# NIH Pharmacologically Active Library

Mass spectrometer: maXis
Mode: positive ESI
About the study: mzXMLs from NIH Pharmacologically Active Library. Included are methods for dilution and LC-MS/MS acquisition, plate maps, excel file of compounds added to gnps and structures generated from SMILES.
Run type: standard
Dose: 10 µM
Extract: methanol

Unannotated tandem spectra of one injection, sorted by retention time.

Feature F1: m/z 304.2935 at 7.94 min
54.061 45
91.058 48
109.101 50
132.101 49
133.073 49
139.088 46
148.096 41
151.024 52
157.094 45
169.087 31
183.104 37
203.171 62
204.173 33
205.113 50
211.872 62
212.234 100
217.105 52
258.128 46
262.118 38
275.161 37
277.161 38
287.138 56
287.164 36
287.228 43
290.183 32
302.210 47
302.248 40
304.296 56

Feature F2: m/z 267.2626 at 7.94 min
104.051 50
121.072 60
128.060 38
134.096 49
142.071 33
150.086 40
158.093 44
161.118 14
166.974 46
167.076 33
169.092 40
171.101 100
176.091 42
182.094 48
182.904 42
192.075 49
195.090 40
196.101 31
197.833 14
203.838 45
209.089 32
210.097 22
223.114 42
225.146 41
227.128 23
227.848 30
248.240 59
265.162 22

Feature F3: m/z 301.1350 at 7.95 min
106.104 44
108.081 43
121.081 52
122.099 47
157.079 51
158.101 54
172.106 44
184.113 46
185.115 45
186.086 45
186.129 85
189.071 39
191.165 46
198.117 90
199.131 62
211.119 48
212.148 57
216.068 42
216.946 58
218.212 43
222.124 49
238.138 100
242.151 41
258.169 43
270.115 40
299.149 39
299.211 47
299.248 43

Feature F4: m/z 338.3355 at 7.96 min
94.031 53
109.097 41
120.084 38
132.083 42
135.119 47
149.128 46
150.103 42
151.163 48
153.127 51
171.098 40
176.144 57
177.160 51
183.093 41
198.127 40
209.189 38
211.137 60
211.977 38
213.100 39
213.172 45
224.136 43
227.149 47
246.150 53
256.259 63
257.263 100
271.163 41
291.086 42
320.143 53
324.208 52

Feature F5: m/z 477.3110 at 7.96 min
125.057 33
136.123 27
153.048 31
155.072 31
156.067 31
171.066 37
184.886 41
189.162 32
201.153 30
204.990 28
238.119 37
243.130 26
251.046 84
257.201 27
278.205 37
279.182 35
337.286 30
363.181 30
365.178 28
365.213 33
366.196 35
389.366 30
417.290 27
437.282 70
445.876 27
470.862 31
475.320 100
475.408 33

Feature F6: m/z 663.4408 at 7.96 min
48.999 15
110.108 14
149.017 14
170.999 14
172.939 18
199.924 16
251.046 24
289.096 14
307.108 16
311.299 15
327.083 26
345.159 59
383.139 38
439.200 74
440.193 35
475.156 15
495.265 97
495.328 15
496.259 38
548.335 15
551.316 100
552.332 20
576.384 15
607.397 75
608.388 16
661.433 28
661.496 19
663.446 63

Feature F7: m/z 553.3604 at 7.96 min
117.065 13
141.065 12
149.032 13
185.129 13
187.147 13
189.156 13
202.094 12
219.083 14
237.812 13
254.136 18
261.184 13
281.889 12
298.339 12
302.141 12
314.195 13
338.065 12
372.238 14
382.277 14
495.315 12
496.228 12
520.314 13
525.356 12
530.396 16
534.907 13
550.629 28
551.332 100
551.405 34
551.629 23

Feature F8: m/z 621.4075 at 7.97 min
97.025 15
122.095 15
154.169 13
164.105 13
168.934 25
224.948 14
228.823 17
240.954 100
241.953 20
242.955 99
244.131 13
252.973 13
284.928 13
311.305 15
334.135 17
409.146 29
410.148 19
411.150 41
537.392 15
577.328 41
578.338 43
579.337 76
579.385 13
580.329 25
618.643 13
619.178 17
619.394 24
621.416 91

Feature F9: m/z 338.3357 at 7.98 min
95.081 10
96.090 16
97.064 20
107.080 17
123.117 11
135.116 27
148.074 13
149.136 19
154.997 16
170.012 19
172.165 15
178.165 15
184.945 17
185.116 11
195.057 20
198.124 13
203.171 15
212.142 17
218.865 14
227.103 12
240.255 14
253.187 13
256.261 100
257.264 41
258.267 14
281.144 15
281.178 11
338.339 17

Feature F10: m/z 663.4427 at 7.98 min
139.004 12
149.117 13
188.087 13
191.099 11
277.193 11
279.139 12
327.077 13
328.068 19
345.167 16
383.135 15
384.138 18
401.239 12
434.372 12
439.197 60
440.209 17
495.263 100
496.254 39
497.264 15
551.233 12
551.329 75
552.330 33
553.338 15
554.336 14
607.387 51
608.387 12
660.483 12
661.416 15
661.458 15

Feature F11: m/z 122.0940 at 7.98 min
51.003 29
55.995 34
56.951 35
106.065 84
107.073 100
108.076 32
122.097 35

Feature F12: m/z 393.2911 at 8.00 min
121.029 6
133.105 5
135.013 5
137.135 5
137.165 6
148.852 6
149.023 100
150.024 16
151.026 5
169.045 7
172.105 6
178.788 6
185.124 6
205.170 6
218.197 6
231.189 6
262.002 5
262.253 7
263.166 5
265.016 5
281.157 5
282.173 5
291.134 5
299.968 7
303.065 5
322.229 6
344.001 5
391.297 6
